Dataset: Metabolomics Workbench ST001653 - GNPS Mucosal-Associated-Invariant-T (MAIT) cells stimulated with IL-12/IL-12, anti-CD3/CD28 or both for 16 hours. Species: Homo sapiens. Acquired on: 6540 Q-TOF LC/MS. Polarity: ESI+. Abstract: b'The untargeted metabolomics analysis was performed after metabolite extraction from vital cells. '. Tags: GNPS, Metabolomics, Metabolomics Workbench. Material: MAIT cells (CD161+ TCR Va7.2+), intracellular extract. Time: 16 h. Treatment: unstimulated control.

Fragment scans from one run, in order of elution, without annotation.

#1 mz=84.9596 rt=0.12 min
68.975 <10>
70.942 <27>
84.960 <100>

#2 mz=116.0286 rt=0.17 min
60.986 <19>
61.063 <6>
70.997 <7>
72.937 <100>
72.982 <3>
75.000 <20>

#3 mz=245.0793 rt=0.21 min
74.930 <100>
74.963 <5>
84.958 <39>
93.973 <58>
94.010 <5>
102.954 <9>
128.040 <17>
188.922 <18>
189.108 <10>
207.815 <8>
207.860 <17>
214.151 <18>
214.177 <5>
236.031 <5>
240.111 <8>

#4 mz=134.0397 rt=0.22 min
60.986 <100>
61.020 <4>
62.982 <14>
75.001 <64>
75.042 <2>
76.006 <21>
76.027 <4>
92.023 <56>
93.012 <49>
102.012 <59>
102.042 <5>
109.116 <6>
122.021 <16>

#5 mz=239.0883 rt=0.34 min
151.919 <25>
153.918 <16>
153.985 <9>
165.946 <55>
165.997 <7>
182.808 <11>
192.135 <58>
199.927 <40>
203.246 <11>
206.124 <100>
206.163 <11>
220.925 <51>
220.940 <29>

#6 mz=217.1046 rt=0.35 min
111.043 <100>
111.073 <9>
111.893 <67>
113.905 <45>
118.917 <39>
136.919 <82>
136.956 <6>
146.979 <43>
180.921 <44>
180.992 <4>
198.930 <84>
199.929 <63>

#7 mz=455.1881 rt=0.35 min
90.913 <13>
90.921 <6>
97.901 <7>
160.984 <30>
179.076 <95>
179.152 <3>
346.855 <3>
348.009 <4>
367.846 <21>
374.778 <34>
374.859 <5>
390.762 <3>
396.736 <5>
408.859 <19>
409.768 <43>
409.815 <4>
419.759 <33>
421.065 <4>
438.136 <9>
455.185 <100>

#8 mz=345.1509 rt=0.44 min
98.031 <63>
98.068 <3>
113.997 <10>
135.908 <6>
136.061 <100>
152.055 <45>
205.233 <9>
206.831 <23>
215.201 <2>
249.807 <46>
277.345 <3>
284.356 <27>
311.828 <13>
311.873 <43>
345.154 <16>

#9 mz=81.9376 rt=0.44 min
81.940 <100>
81.970 <9>
82.069 <48>
82.080 <19>

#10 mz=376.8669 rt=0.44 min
84.960 <13>
84.979 <4>
131.028 <15>
152.053 <65>
152.125 <24>
152.156 <4>
185.958 <83>
186.030 <3>
194.101 <10>
222.921 <100>
222.997 <8>
223.044 <2>
266.321 <61>
270.857 <21>
278.847 <15>
285.808 <68>
285.859 <7>
285.893 <3>
298.141 <53>
300.684 <7>
300.927 <3>
301.186 <4>
315.856 <24>
315.891 <5>
316.328 <6>
322.083 <3>
324.982 <16>
341.823 <14>

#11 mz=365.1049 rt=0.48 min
62.898 <4>
108.044 <42>
138.011 <26>
204.072 <14>
246.210 <4>
257.853 <21>
267.884 <75>
276.975 <3>
278.308 <6>
292.833 <5>
299.846 <19>
299.998 <8>
302.038 <17>
302.829 <40>
304.329 <17>
311.154 <7>
312.878 <6>
319.308 <100>
319.371 <4>
332.227 <10>

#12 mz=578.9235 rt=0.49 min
324.993 <11>
337.147 <23>
428.867 <32>
459.748 <29>
483.405 <7>
485.423 <12>
486.727 <22>
504.321 <14>
511.664 <100>
511.731 <15>
511.769 <4>
519.888 <10>
532.163 <100>
532.262 <4>
537.113 <57>
541.141 <56>
561.624 <20>
562.679 <13>

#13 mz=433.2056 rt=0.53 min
84.959 <100>
85.002 <6>
88.951 <77>
155.071 <39>
155.195 <18>
185.911 <13>
197.779 <3>
238.024 <7>
253.017 <20>
253.051 <3>
264.855 <14>
284.113 <10>
330.815 <16>
355.802 <27>
358.300 <11>
358.817 <52>
365.255 <3>
375.826 <71>
389.174 <32>
396.842 <19>
414.817 <25>
419.087 <22>

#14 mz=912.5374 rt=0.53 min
61.944 <21>
100.886 <8>
189.892 <17>
292.216 <11>
350.814 <8>
386.103 <17>
467.471 <20>
670.115 <5>
757.151 <5>
816.769 <9>
832.339 <18>
837.446 <51>
837.510 <8>
847.440 <26>
848.662 <7>
859.890 <13>
866.555 <68>
866.615 <56>
870.460 <20>
877.577 <42>
879.408 <100>
879.542 <6>
896.048 <83>
896.632 <18>

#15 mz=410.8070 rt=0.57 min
78.977 <8>
84.868 <5>
189.203 <17>
189.218 <4>
214.828 <9>
284.796 <13>
307.279 <3>
321.772 <10>
333.789 <4>
347.424 <10>
352.766 <22>
352.809 <5>
371.769 <10>
375.746 <19>
376.322 <13>
380.772 <8>
380.796 <3>
386.248 <100>
386.306 <9>
386.336 <6>

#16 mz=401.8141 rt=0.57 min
103.081 <4>
135.851 <6>
176.176 <48>
248.289 <42>
289.333 <25>
322.793 <84>
322.852 <6>
322.895 <3>
326.816 <62>
334.268 <36>
338.892 <68>
339.298 <33>
339.336 <6>
340.815 <10>
344.861 <28>
357.284 <100>
357.366 <4>
357.412 <3>
366.746 <14>
382.155 <16>
382.298 <6>

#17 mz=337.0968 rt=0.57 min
102.046 <5>
110.102 <64>
110.143 <5>
132.903 <100>
132.955 <7>
193.796 <14>
196.886 <40>
252.870 <40>
256.909 <21>
257.287 <4>
259.309 <64>
259.805 <36>
261.834 <80>
272.883 <42>
284.872 <75>
284.904 <17>
294.097 <11>
294.152 <3>
301.913 <35>
301.950 <5>
307.125 <8>
332.893 <17>

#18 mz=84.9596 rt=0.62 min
83.928 <30>
84.912 <68>
84.959 <100>

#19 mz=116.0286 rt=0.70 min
60.984 <100>
71.930 <78>
71.970 <4>
72.934 <33>
73.894 <27>
86.015 <65>
86.033 <14>

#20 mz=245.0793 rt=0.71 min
84.959 <100>
85.001 <4>
155.901 <49>
155.955 <2>
156.942 <30>
156.996 <2>
178.978 <50>
189.055 <22>
203.856 <63>
203.920 <4>
204.832 <36>

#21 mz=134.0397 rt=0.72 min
60.987 <100>
61.031 <5>
74.930 <16>
75.003 <31>
86.020 <26>
93.012 <11>
102.077 <2>
118.919 <23>

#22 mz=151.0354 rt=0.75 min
68.981 <100>
69.098 <15>
69.980 <31>
70.978 <37>
79.054 <62>
79.090 <3>
79.989 <74>
80.930 <11>
82.945 <11>
95.038 <47>
110.008 <15>
122.968 <28>
134.940 <31>
136.033 <89>
136.055 <18>

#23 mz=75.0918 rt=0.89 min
61.509 <100>

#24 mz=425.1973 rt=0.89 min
127.035 <38>
152.068 <43>
152.109 <3>
162.076 <32>
176.975 <40>
208.985 <32>
210.976 <69>
221.123 <100>
221.184 <5>
221.246 <5>
229.091 <48>
229.142 <4>
245.011 <34>
248.940 <21>
263.140 <26>
265.148 <18>
277.207 <12>
293.998 <13>
310.773 <4>
329.346 <64>
337.792 <58>
344.954 <20>
359.946 <5>
361.016 <58>
374.793 <50>
374.851 <4>
407.179 <17>
425.192 <48>

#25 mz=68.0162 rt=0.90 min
64.609 <100>

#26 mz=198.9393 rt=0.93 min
62.060 <21>
72.079 <3>
84.080 <16>
84.959 <100>
85.018 <2>
86.030 <13>
100.944 <16>
112.111 <19>
124.939 <5>
125.940 <10>

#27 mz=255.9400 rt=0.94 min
84.959 <50>
85.121 <5>
86.962 <34>
100.005 <10>
127.077 <7>
131.011 <95>
140.879 <4>
140.910 <74>
143.009 <78>
143.065 <2>
151.997 <8>
153.818 <24>
157.032 <10>
157.162 <4>
168.146 <23>
172.917 <100>
182.964 <58>
183.012 <4>
184.959 <31>
214.918 <32>
236.069 <33>

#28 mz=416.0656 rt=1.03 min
104.106 <31>
221.020 <19>
221.100 <7>
276.142 <4>
277.276 <10>
280.088 <100>
280.129 <8>
280.329 <18>
280.937 <19>
281.092 <52>
281.142 <2>

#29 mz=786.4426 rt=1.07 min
138.903 <85>
390.914 <61>
390.950 <14>
430.690 <100>
434.690 <41>
434.714 <21>
470.353 <10>
477.184 <18>
494.804 <11>
496.678 <11>
516.898 <14>
554.636 <86>
556.031 <14>
556.638 <39>
604.563 <28>
608.563 <64>
610.554 <16>
626.955 <26>
630.633 <28>
662.529 <53>
662.842 <24>
668.513 <50>
672.528 <17>
678.643 <10>
700.938 <19>
728.476 <19>
730.471 <26>
778.433 <26>

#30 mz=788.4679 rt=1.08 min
430.704 <22>
431.246 <16>
434.683 <47>
434.718 <13>
488.654 <22>
526.774 <5>
548.596 <18>
555.211 <27>
557.149 <10>
604.556 <9>
610.556 <24>
668.511 <100>
722.475 <21>

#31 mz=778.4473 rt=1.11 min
80.947 <35>
133.106 <24>
140.902 <42>
140.926 <5>
143.982 <12>
256.819 <18>
314.237 <10>
428.692 <4>
430.685 <57>
430.783 <3>
432.683 <15>
434.082 <10>
480.750 <4>
520.648 <21>
543.032 <4>
544.610 <4>
546.619 <4>
546.995 <7>
548.610 <24>
602.571 <14>
603.835 <3>
604.562 <16>
660.529 <17>
662.530 <100>
664.516 <19>
664.569 <5>
666.056 <3>
778.447 <21>

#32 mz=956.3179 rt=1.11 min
80.947 <97>
80.990 <6>
312.988 <18>
347.125 <7>
369.998 <39>
433.336 <4>
533.013 <3>
559.284 <5>
582.416 <8>
666.535 <27>
778.043 <8>
778.448 <17>
780.433 <100>
780.528 <6>
782.273 <4>
782.438 <9>
784.436 <36>
817.485 <23>
898.352 <6>

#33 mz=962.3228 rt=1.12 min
238.899 <10>
318.820 <17>
487.827 <3>
513.181 <4>
572.575 <10>
599.321 <5>
778.436 <19>
780.736 <9>
784.433 <8>
786.435 <100>
786.579 <3>
788.409 <11>
790.431 <37>
790.511 <3>
893.687 <9>
893.718 <5>
903.076 <12>
911.154 <34>

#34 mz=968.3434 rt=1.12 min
68.890 <54>
135.029 <26>
259.038 <15>
358.809 <18>
388.328 <24>
433.706 <8>
453.126 <27>
466.934 <9>
470.885 <13>
527.094 <20>
733.927 <13>
740.535 <11>
794.400 <100>
796.453 <25>
853.150 <14>

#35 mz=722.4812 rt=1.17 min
67.934 <5>
80.947 <100>
183.135 <6>
222.095 <8>
256.815 <51>
258.817 <56>
345.330 <4>
370.736 <25>
372.740 <57>
374.732 <47>
374.791 <3>
411.932 <12>
430.691 <43>
432.691 <53>
480.667 <14>
490.818 <3>
490.988 <17>
491.152 <5>
491.781 <12>
548.616 <18>
548.941 <5>
602.599 <9>
605.741 <9>
606.566 <33>
608.562 <6>
608.993 <12>
632.806 <16>
699.916 <9>

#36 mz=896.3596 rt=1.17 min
80.946 <100>
80.984 <3>
85.919 <4>
344.010 <4>
364.949 <2>
372.015 <3>
407.430 <15>
546.604 <4>
666.520 <5>
724.469 <29>
724.528 <4>
780.439 <57>
782.439 <46>
783.440 <3>
791.562 <4>

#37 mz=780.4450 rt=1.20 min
196.862 <8>
198.861 <43>
254.826 <11>
256.817 <25>
257.294 <9>
312.777 <28>
428.697 <31>
430.693 <49>
432.691 <36>
433.221 <23>
486.652 <15>
488.652 <21>
545.215 <11>
546.609 <16>
548.606 <27>
550.597 <16>
604.569 <49>
606.573 <35>
608.570 <34>
652.030 <8>
662.521 <22>
664.475 <13>
664.527 <100>
666.515 <42>
720.481 <10>
722.487 <36>
778.434 <23>
780.442 <42>

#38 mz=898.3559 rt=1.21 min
253.856 <12>
258.820 <18>
372.731 <6>
484.973 <15>
491.464 <3>
546.618 <20>
606.557 <13>
607.835 <3>
610.551 <18>
625.832 <3>
662.526 <5>
664.521 <23>
664.588 <2>
666.531 <35>
669.278 <13>
669.312 <5>
722.469 <5>
722.498 <4>
727.369 <5>
735.190 <6>
780.444 <8>
782.437 <100>
782.934 <5>
790.751 <5>
840.554 <8>

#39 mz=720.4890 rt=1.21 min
80.947 <46>
81.059 <5>
138.904 <56>
140.897 <8>
254.821 <100>
256.005 <16>
256.821 <56>
312.778 <31>
314.779 <16>
370.738 <69>
372.739 <31>
374.361 <8>
428.692 <14>
430.697 <47>
430.754 <5>
474.675 <5>
486.656 <20>
488.657 <27>
490.652 <65>
524.067 <5>
546.611 <12>
547.551 <8>
548.210 <6>
548.609 <70>
548.672 <5>
606.260 <5>
606.558 <37>
673.604 <5>

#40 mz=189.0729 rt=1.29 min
71.049 <17>
72.079 <72>
117.933 <28>
156.150 <11>
174.110 <100>
174.167 <6>

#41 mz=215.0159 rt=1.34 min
100.111 <41>
118.064 <100>
118.094 <12>
157.961 <3>
158.093 <57>

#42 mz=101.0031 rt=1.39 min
60.081 <100>
60.389 <4>
60.475 <8>
67.433 <6>

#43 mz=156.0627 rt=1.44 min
63.996 <9>
67.055 <14>
70.062 <34>
79.021 <100>
80.947 <17>
81.023 <12>

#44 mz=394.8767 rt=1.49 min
80.948 <40>
80.987 <3>
162.049 <100>
162.106 <8>
162.117 <4>
162.133 <3>
230.207 <8>
244.868 <35>

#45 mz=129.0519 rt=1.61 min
84.045 <100>
84.084 <4>
86.057 <19>
90.056 <44>

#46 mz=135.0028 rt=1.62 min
86.095 <40>
106.066 <100>
106.109 <5>
107.068 <24>
109.050 <52>

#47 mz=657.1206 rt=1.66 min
205.983 <7>
231.839 <2>
254.818 <5>
258.813 <2>
292.790 <4>
306.018 <1>
318.067 <26>
318.103 <4>
350.037 <11>
352.055 <15>
384.026 <2>
398.488 <3>
424.676 <3>
424.926 <2>
425.048 <2>
428.692 <1>
441.792 <5>
441.822 <1>
510.060 <5>
528.077 <13>
530.075 <5>
532.004 <3>
591.976 <2>
612.091 <4>
620.866 <5>
640.517 <2>
654.046 <2>
657.122 <100>

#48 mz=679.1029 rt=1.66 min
272.798 <5>
312.780 <4>
312.802 <1>
329.921 <11>
329.999 <1>
340.041 <3>
341.065 <2>
374.035 <10>
387.708 <2>
461.484 <4>
551.055 <1>
552.059 <5>
586.059 <3>
619.451 <1>
644.074 <5>
644.146 <1>
661.799 <2>
664.080 <3>
679.102 <100>

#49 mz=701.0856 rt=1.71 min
82.947 <18>
82.965 <3>
137.095 <2>
282.158 <3>
285.834 <7>
318.071 <20>
318.138 <1>
321.051 <1>
408.950 <5>
431.152 <3>
517.802 <2>
535.300 <7>
550.050 <3>
572.032 <14>
572.859 <7>
590.564 <1>
629.844 <1>
701.086 <100>

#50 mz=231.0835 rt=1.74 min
88.101 <12>
152.067 <100>
152.126 <7>
175.949 <9>
187.113 <26>

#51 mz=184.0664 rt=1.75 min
86.096 <100>
91.038 <18>
99.095 <35>
99.970 <40>
100.075 <21>
103.851 <13>
107.097 <4>
112.073 <38>
123.114 <88>
123.160 <7>
125.089 <4>
158.060 <12>
